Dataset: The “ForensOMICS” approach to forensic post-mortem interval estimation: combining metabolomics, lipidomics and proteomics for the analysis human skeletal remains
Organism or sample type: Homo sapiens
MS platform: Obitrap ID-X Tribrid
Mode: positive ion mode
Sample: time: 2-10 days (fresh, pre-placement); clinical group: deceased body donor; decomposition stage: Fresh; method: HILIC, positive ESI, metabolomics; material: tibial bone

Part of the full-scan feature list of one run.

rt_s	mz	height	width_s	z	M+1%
203	151.061	5.7e4	3	-	-
203	408.368	5.1e4	21	-	-
203	172.152	5.0e4	5	-	-
203	685.564	4.9e4	9	-	-
203	331.001	4.9e4	21	-	-
203	125.070	4.6e4	2	-	-
203	186.221	4.5e4	10	-	-
203	225.123	4.4e4	5	-	-
203	848.513	4.2e4	17	-	-
204	209.101	1.4e5	6	-	-
204	397.208	9.2e4	6	-	-
204	102.127	1.8e5	5	-	-
204	355.161	5.0e4	5	-	-
205	384.224	4.7e4	5	-	-
205	115.086	5.7e4	5	-	-
206	228.134	8.9e4	5	-	-
206	184.107	4.7e4	5	-	-
207	231.170	7.5e4	5	-	-
208	144.101	5.7e4	4	-	-
208	272.160	1.5e5	5	-	-
208	799.555	1.5e5	12	-	-
208	173.461	1.5e5	2	-	-
208	248.091	1.4e5	5	-	-
208	453.343	1.3e5	5	-	-
208	682.997	1.1e5	2	-	-
208	210.084	9.6e4	4	-	-
208	213.123	9.3e4	11	-	-
208	131.081	8.0e4	4	-	-
208	328.149	7.7e4	8	-	-
208	121.966	7.6e4	88	-	-
208	655.879	6.8e4	5	-	-
208	567.360	6.7e4	5	3	70
208	524.451	6.5e4	33	-	-
208	539.717	6.2e4	9	-	-
208	167.081	6.2e4	6	-	-
208	637.112	5.6e4	4	-	-
208	170.092	5.6e4	2	-	-
208	469.861	5.4e4	4	-	-
208	373.208	5.2e4	5	-	-
208	372.249	5.0e4	2	-	-
208	583.743	4.7e4	6	-	-
208	564.070	4.3e4	21	-	-
208	255.133	4.2e4	4	-	-
209	102.055	1.7e5	5	-	-
209	229.098	1.6e5	4	-	-
209	247.107	7.2e4	5	-	-
209	246.977	5.9e4	5	-	-
209	171.076	5.3e4	5	-	-
209	114.054	5.3e4	6	-	-
209	128.070	4.9e4	7	-	-
210	146.061	4.5e4	3	-	-
210	486.234	4.4e4	5	-	-
211	282.144	1.2e5	6	-	-
211	254.149	4.7e4	5	-	-
211	311.134	4.4e4	5	-	-
211	690.493	1.7e5	12	-	-
211	116.118	1.7e5	5	-	-
211	227.102	1.5e5	6	-	-
211	324.116	1.1e5	5	-	-
211	276.170	8.7e4	5	-	-
211	199.107	6.3e4	8	-	-
211	129.065	5.9e4	6	-	-
211	572.932	5.8e4	9	-	-
211	554.831	5.8e4	5	-	-
211	888.109	4.3e4	6	-	-
211	151.061	4.3e4	5	-	-
212	494.811	1.8e5	16	-	-
212	278.113	4.2e4	3	-	-
212	558.416	1.0e5	13	-	-
212	528.313	8.2e4	6	-	-
212	113.107	6.9e4	13	-	-
212	877.663	5.5e4	11	-	-
212	680.985	4.7e4	5	-	-
212	543.338	4.2e4	25	-	-
214	748.535	2.8e5	22	-	-
214	572.431	1.6e5	28	-	-
214	577.365	1.2e5	3	-	-
214	580.428	1.2e5	6	-	-
214	734.519	1.2e5	11	-	-
214	523.000	9.5e4	9	-	-
214	471.795	9.3e4	6	-	-
214	599.880	8.5e4	3	-	-
214	273.155	7.8e4	5	-	-
214	583.074	7.7e4	8	-	-
214	709.444	7.6e4	8	2	95
214	508.658	7.5e4	5	-	-
214	173.462	7.4e4	5	-	-
214	489.313	7.2e4	3	-	-
214	793.062	6.1e4	17	-	-
214	651.119	5.6e4	8	-	-
214	909.620	5.4e4	5	2	94
214	747.025	5.3e4	3	-	-
214	887.606	5.2e4	11	-	-
214	965.713	4.8e4	3	-	-
214	640.401	4.7e4	4	-	-
214	178.122	4.7e4	9	-	-
214	432.261	4.7e4	6	-	-
214	690.995	4.5e4	8	-	-
214	702.998	4.4e4	5	-	-
214	716.435	4.4e4	11	-	-
214	688.433	4.3e4	5	-	-
214	665.794	4.2e4	9	3	179
214	813.570	3.0e5	11	-	-
214	256.128	3.0e5	5	1	17
214	513.386	2.8e5	30	1	26
214	616.457	2.3e5	28	-	-
214	777.542	2.3e5	5	2	75
214	215.138	2.0e5	3	-	-
214	800.056	1.8e5	3	-	-
214	835.583	1.7e5	14	-	-
214	577.742	1.6e5	17	-	-
214	712.506	1.5e5	4	-	-
214	533.716	1.5e5	6	-	-
214	858.098	1.5e5	6	-	-
214	821.568	1.3e5	4	1	37
214	621.768	1.1e5	3	3	74
214	607.428	1.1e5	3	3	74
214	173.460	1.1e5	6	-	-
214	621.391	1.1e5	11	-	-
214	843.580	1.1e5	3	2	64
214	111.091	1.1e5	7	-	-
214	553.723	1.0e5	5	-	-
214	640.534	9.9e4	29	-	-
214	539.383	9.5e4	4	-	-
214	295.137	9.2e4	5	-	-
214	638.971	8.8e4	9	-	-
214	636.778	8.2e4	9	-	-
214	568.733	8.2e4	12	-	-
214	902.123	8.0e4	5	2	61
214	815.075	7.7e4	3	-	-
214	597.749	7.6e4	3	-	-
214	103.039	7.2e4	5	-	-
214	643.906	7.2e4	4	-	-
214	314.170	6.7e4	12	-	-
214	506.359	6.6e4	3	-	-
214	923.635	6.3e4	4	2	117
214	614.483	5.6e4	3	-	-
214	688.983	5.3e4	9	-	-
214	165.075	5.0e4	5	-	-
214	375.347	4.9e4	2	-	-
214	453.784	4.8e4	5	-	-
214	119.070	4.6e4	5	-	-
214	123.964	4.6e4	27	-	-
214	598.418	4.3e4	2	-	-
214	658.972	4.3e4	6	-	-
214	555.854	4.1e4	12	-	-
215	116.107	1.7e5	5	-	-
217	173.460	1.4e5	3	-	-
217	215.102	6.3e4	6	-	-
219	453.343	7.5e4	8	1	22
219	281.124	6.8e4	4	-	-
219	229.118	5.5e4	5	-	-
219	237.084	5.2e4	5	-	-
219	251.100	4.5e4	4	-	-
219	219.988	1.2e5	6	-	-
219	188.128	8.0e4	6	-	-
219	321.152	6.7e4	5	-	-
219	191.993	5.3e4	6	-	-
219	268.128	5.1e4	6	-	-
220	177.967	9.4e4	8	-	-
220	299.171	9.1e4	6	-	-
220	514.818	8.2e4	8	1	30
220	225.123	5.7e4	6	-	-
220	210.004	4.5e4	6	-	-
221	167.079	8.4e4	5	-	-
221	475.324	6.9e4	5	-	-
221	237.999	6.9e4	8	-	-
221	322.137	6.6e4	5	-	-
221	305.156	4.8e4	5	-	-
222	524.371	1.4e5	8	1	22
222	300.154	1.4e5	6	-	-
222	511.822	9.3e4	9	-	-
222	527.843	7.5e4	12	-	-
222	571.853	7.4e4	8	-	-
222	393.209	7.4e4	4	-	-
222	217.154	7.4e4	5	-	-
222	484.275	7.0e4	3	-	-
222	202.962	6.4e4	5	-	-
222	122.071	6.4e4	5	-	-
222	319.239	5.3e4	3	-	-
222	437.235	5.1e4	5	-	-
222	349.183	5.0e4	6	-	-
222	215.175	4.9e4	5	-	-
222	172.107	4.8e4	5	-	-
222	116.070	2.5e5	5	-	-
224	480.344	1.4e5	5	1	25
224	205.961	7.1e4	12	-	-
224	286.139	6.6e4	6	-	-
225	141.065	2.4e5	5	-	-
225	114.102	1.4e5	4	-	-
225	115.075	5.4e4	6	-	-
225	128.070	4.7e4	6	-	-
225	175.120	4.6e4	4	-	-
226	173.461	9.7e4	5	-	-
226	269.112	4.8e4	5	-	-
226	902.625	4.4e4	13	-	-
227	155.092	1.4e5	5	-	-
227	522.354	1.2e5	6	1	37
227	533.339	9.1e4	6	-	-
228	734.018	3.0e5	6	-	-
228	777.542	2.2e5	4	2	95
228	904.690	2.0e5	5	1	51
228	836.084	2.0e5	4	2	61
228	578.077	1.9e5	3	-	-
228	304.299	1.8e5	21	-	-
228	508.324	1.7e5	3	-	-
228	523.000	1.6e5	3	-	-
228	602.441	1.6e5	5	-	-
228	992.743	1.4e5	4	1	77
228	858.098	1.4e5	4	2	71
228	879.609	1.4e5	3	-	-
228	876.659	1.3e5	4	-	-
228	728.587	1.3e5	6	1	58
228	731.456	1.3e5	4	2	70
228	721.505	1.1e5	3	1	51
228	832.633	1.1e5	4	1	56
228	526.430	1.1e5	8	-	-
228	596.508	1.1e5	4	-	-
228	508.456	9.3e4	6	-	-
228	817.642	9.3e4	3	-	-
228	135.091	9.0e4	5	-	-
228	901.621	8.9e4	4	2	90
228	775.983	8.6e4	2	-	-
228	327.381	7.5e4	4	-	-
228	656.529	7.5e4	4	-	-
228	612.759	7.4e4	4	-	-
228	401.261	7.2e4	5	-	-
228	843.581	7.1e4	6	2	117
228	594.945	7.0e4	6	-	-
228	556.440	7.0e4	3	-	-
228	553.019	6.8e4	4	-	-
228	666.129	6.4e4	3	3	101
228	866.095	6.3e4	4	-	-
228	332.330	6.2e4	19	-	-
228	624.956	6.1e4	3	-	-
228	377.326	5.8e4	5	-	-
228	965.715	5.8e4	3	-	-
228	636.779	5.7e4	8	-	-
228	784.488	5.7e4	2	-	-
228	105.069	5.7e4	4	-	-
228	672.408	5.6e4	4	-	-
228	385.208	5.5e4	5	-	-
228	663.452	5.5e4	17	-	-
228	176.127	5.3e4	5	-	-
228	242.113	5.3e4	16	-	-
228	408.368	5.2e4	4	-	-
228	848.513	5.0e4	16	1	54
228	923.635	4.9e4	13	2	135
228	564.070	4.9e4	9	-	-
228	250.999	4.9e4	43	-	-
228	602.943	4.6e4	6	-	-
228	685.564	4.6e4	10	-	-
228	178.122	4.6e4	3	-	-
228	716.435	4.5e4	12	-	-
228	641.538	4.3e4	6	-	-
228	483.407	4.3e4	8	-	-
228	892.539	4.2e4	5	-	-
228	513.386	2.7e5	8	2	62
228	534.051	1.5e5	6	-	-
228	821.568	1.4e5	3	1	42
228	756.532	1.4e5	3	-	-
228	469.360	1.3e5	2	2	29
228	552.350	1.2e5	3	-	-
228	788.607	1.2e5	3	1	48
228	819.508	1.1e5	3	2	58
228	539.048	1.1e5	5	-	-
228	621.768	1.0e5	11	-	-
228	753.469	9.7e4	4	-	-
228	749.035	9.4e4	4	-	-
228	577.866	9.0e4	2	-	-
228	616.958	8.9e4	4	-	-
228	622.440	8.9e4	6	-	-
228	713.008	8.8e4	3	-	-
228	651.119	8.0e4	3	-	-
228	536.402	7.9e4	6	-	-
228	511.326	7.9e4	8	-	-
228	583.074	7.6e4	5	-	-
228	568.476	7.5e4	4	-	-
228	519.041	6.5e4	4	-	-
228	464.298	6.5e4	4	3	82
228	614.482	6.4e4	4	-	-
228	607.762	6.2e4	6	-	-
228	667.307	6.1e4	5	-	-
228	804.486	5.5e4	5	-	-
228	103.955	5.4e4	14	-	-
228	411.223	5.1e4	12	-	-
228	600.381	4.8e4	10	-	-
228	494.318	4.6e4	4	-	-
228	583.743	4.6e4	6	-	-
228	569.067	4.6e4	12	-	-
228	240.097	4.4e4	4	-	-
228	690.995	4.4e4	14	-	-
228	169.133	4.2e4	4	-	-
230	166.097	1.8e5	6	-	-
230	186.123	5.2e4	6	-	-
230	160.133	1.5e5	6	-	-
230	318.243	1.5e5	6	-	-
230	301.228	9.1e4	5	-	-
232	113.107	1.1e5	3	-	-
233	370.208	2.4e5	8	1	22
233	482.404	1.2e5	17	-	-
233	145.133	1.2e5	4	-	-
233	563.735	1.0e5	3	-	-
233	506.260	8.3e4	4	1	39
233	534.387	8.1e4	9	-	-
233	523.334	7.9e4	6	-	-
233	373.171	7.7e4	7	-	-
233	524.451	6.8e4	4	-	-
233	215.175	5.2e4	6	-	-
233	864.035	4.5e4	10	-	-
233	144.101	4.4e4	4	-	-
234	270.144	5.5e4	7	-	-
235	244.128	8.2e4	6	-	-
235	568.733	8.1e4	7	-	-
235	334.221	6.0e4	5	-	-
235	146.117	1.6e5	2	-	-
235	552.685	9.9e4	6	-	-
235	444.244	6.0e4	6	-	-
235	296.121	5.4e4	5	-	-
235	688.432	4.8e4	13	-	-
235	537.534	4.1e4	18	-	-
236	438.211	1.1e5	4	-	-
236	209.091	8.7e4	5	-	-
236	392.190	3.1e5	6	1	13
236	145.097	3.1e5	21	-	-
236	172.107	2.7e5	4	-	-
236	337.181	2.3e5	3	-	-
236	125.107	1.8e5	5	-	-
236	173.461	1.6e5	3	-	-
236	200.102	1.5e5	5	-	-
236	183.076	1.2e5	5	-	-
236	437.215	9.5e4	3	-	-
236	229.118	7.9e4	6	-	-
236	413.143	7.8e4	5	-	-
236	127.086	7.5e4	4	-	-
236	182.092	7.5e4	5	-	-
236	244.154	6.2e4	5	-	-
236	418.080	6.1e4	4	-	-
236	245.095	5.6e4	4	-	-
236	371.192	4.9e4	6	-	-
236	395.153	4.6e4	4	-	-
236	455.260	4.6e4	8	-	-
236	336.185	4.5e4	5	-	-
236	308.154	4.5e4	5	-	-
237	327.165	3.0e5	6	1	17
237	174.087	2.9e5	5	-	-
237	451.207	2.4e5	5	1	27
237	415.135	2.3e5	5	-	-
237	414.139	1.9e5	5	-	-
237	450.210	1.6e5	5	-	-
237	351.173	1.3e5	5	-	-
237	344.192	1.3e5	6	-	-
237	251.099	1.0e5	6	-	-
237	410.180	1.0e5	5	-	-
237	409.183	9.5e4	5	-	-
237	551.240	9.0e4	4	-	-
237	305.156	7.3e4	7	-	-
237	550.243	6.6e4	4	-	-
237	356.192	5.2e4	5	-	-
237	201.123	5.1e4	5	-	-
237	292.124	1.7e5	6	-	-
237	331.076	1.2e5	5	-	-
237	457.240	8.8e4	5	-	-
237	349.182	7.8e4	5	-	-
237	393.209	6.8e4	5	-	-
237	449.214	5.9e4	4	-	-
237	350.177	5.6e4	4	-	-
237	320.121	5.4e4	5	-	-
237	437.235	5.3e4	4	-	-
237	515.168	5.0e4	4	-	-
237	514.172	4.9e4	4	-	-
237	155.081	4.5e4	6	-	-
237	261.130	4.4e4	5	-	-
238	366.174	2.0e5	6	1	16
238	113.070	9.3e4	6	-	-
238	378.176	9.0e4	5	-	-
238	191.971	7.5e4	7	-	-
238	353.181	6.5e4	12	-	-
238	215.069	6.2e4	4	-	-
238	287.123	4.9e4	10	-	-
238	309.105	4.6e4	6	-	-
238	418.169	4.4e4	4	-	-
239	313.109	8.8e4	5	-	-
239	298.139	7.1e4	6	-	-
239	418.206	6.3e4	6	-	-
239	300.191	5.5e4	4	-	-
239	341.181	4.7e4	6	-	-
239	481.261	4.3e4	5	-	-
239	431.109	4.2e4	3	-	-
239	185.139	1.9e5	4	-	-
239	396.223	1.3e5	6	-	-
239	140.052	9.6e4	4	-	-
239	228.133	9.2e4	6	-	-
239	436.216	7.8e4	5	-	-
239	256.128	6.9e4	9	-	-
239	330.079	6.8e4	6	-	-
239	250.115	5.6e4	4	-	-
239	201.159	4.5e4	5	-	-
239	365.143	4.4e4	5	-	-
239	181.096	4.2e4	8	-	-
